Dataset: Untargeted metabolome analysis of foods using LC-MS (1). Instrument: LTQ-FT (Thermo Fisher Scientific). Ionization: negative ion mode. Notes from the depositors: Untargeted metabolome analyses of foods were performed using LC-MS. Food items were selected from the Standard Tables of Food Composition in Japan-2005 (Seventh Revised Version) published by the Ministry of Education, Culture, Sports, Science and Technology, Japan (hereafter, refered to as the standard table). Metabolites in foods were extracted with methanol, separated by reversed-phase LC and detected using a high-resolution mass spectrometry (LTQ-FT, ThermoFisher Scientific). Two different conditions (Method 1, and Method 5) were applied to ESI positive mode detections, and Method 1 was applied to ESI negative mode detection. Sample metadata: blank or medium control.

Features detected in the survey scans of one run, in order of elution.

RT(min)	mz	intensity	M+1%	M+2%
84.57	613.826	2.2e3	-	-
84.70	357.247	7.7e3	21	-
84.70	339.236	4.2e3	-	-
84.70	421.263	3.7e3	27	-
84.99	550.141	3.5e3	14	-
85.13	407.265	3.1e3	-	-
85.55	784.448	4.1e3	45	60
85.55	552.138	2.5e3	-	-
85.64	794.476	3.6e3	28	-
85.64	804.505	3.3e3	59	-
86.01	784.448	3.8e3	-	-
86.01	786.445	2.9e3	-	-
86.06	339.236	3.0e3	-	-
86.43	339.236	3.3e3	-	-
86.43	407.265	2.9e3	23	-
86.53	313.238	2.6e3	-	-
86.62	786.445	2.8e3	-	-
86.62	552.138	2.7e3	-	-
86.66	313.238	2.5e3	-	-
86.71	407.265	2.9e3	29	-
87.22	784.448	5.9e3	-	-
87.22	550.141	4.1e3	-	-
87.36	786.444	3.6e3	58	-
87.36	552.138	2.8e3	-	-
87.36	804.505	2.7e3	-	-
87.45	430.973	1.1e4	12	-
87.45	494.969	3.3e3	-	-
87.49	575.143	3.7e3	-	-
87.49	794.477	3.0e3	-	-
87.49	1088.795	2.8e3	-	-
87.49	785.451	2.5e3	-	-
87.95	243.197	4.3e3	18	-
87.95	313.239	3.6e3	25	-
88.28	784.448	6.7e3	-	-
88.28	1343.905	2.3e3	-	-
88.32	550.141	4.5e3	-	-
88.41	575.143	6.2e3	-	-
88.41	804.505	5.5e3	46	-
88.41	785.451	3.8e3	-	-
88.41	1088.798	3.5e3	73	-
88.41	1078.768	2.6e3	75	-
88.46	794.477	3.9e3	46	36
88.46	481.137	3.3e3	-	-
88.64	786.444	4.4e3	56	24
88.68	552.138	3.2e3	-	-
88.68	570.198	2.3e3	-	-
88.73	854.488	4.1e3	46	-
89.05	353.215	2.8e3	-	-
89.18	339.236	3.3e3	-	-
89.28	407.266	4.1e3	-	-
89.47	359.262	2.6e3	-	-
89.70	339.236	4.2e3	18	-
89.75	313.239	4.9e3	20	-
90.08	331.249	4.5e3	-	-
90.18	844.459	2.5e3	-	-
90.22	613.822	2.4e3	-	-
90.31	271.228	3.3e3	-	-
90.40	552.138	3.3e3	-	-
90.49	575.143	2.2e4	15	-
90.49	804.505	1.5e4	47	-
90.49	1088.796	1.4e4	64	28
90.49	794.477	7.3e3	60	30
90.49	737.068	5.3e3	-	-
90.49	854.489	5.0e3	46	-
90.49	1078.768	4.8e3	82	55
90.49	621.148	3.4e3	-	-
90.49	613.826	2.8e3	-	-
90.49	483.724	2.2e3	-	-
90.58	562.076	4.4e3	-	-
90.58	844.460	2.8e3	-	-
90.58	613.806	2.8e3	-	-
90.67	784.448	9.4e3	-	-
90.67	613.839	2.2e3	-	-
90.75	570.199	2.7e3	32	-
90.84	550.141	4.7e3	-	-
90.84	785.451	4.4e3	-	-
90.84	620.181	3.0e3	-	-
90.84	524.193	2.3e3	-	-
90.89	786.445	6.7e3	43	21
90.89	613.696	2.8e3	-	-
90.89	845.085	2.8e3	-	-
91.07	359.262	4.1e3	-	-
91.48	407.265	4.8e3	-	-
91.53	359.262	6.9e3	19	-
91.63	257.212	2.3e3	-	-
91.87	425.240	3.5e3	31	-
91.96	313.239	4.9e3	-	-
91.96	784.448	3.4e3	43	54
91.96	550.141	2.2e3	-	-
92.25	407.266	4.9e3	-	-
92.59	339.236	4.1e3	-	-
92.64	784.448	2.8e3	-	-
92.69	257.212	5.0e3	17	-
92.78	343.267	2.3e3	-	-
92.97	407.266	5.5e3	22	8
93.26	854.488	5.4e3	48	-
93.26	550.141	4.7e3	-	-
93.26	552.138	3.2e3	-	-
93.26	570.199	2.7e3	-	-
93.26	844.460	2.6e3	-	-
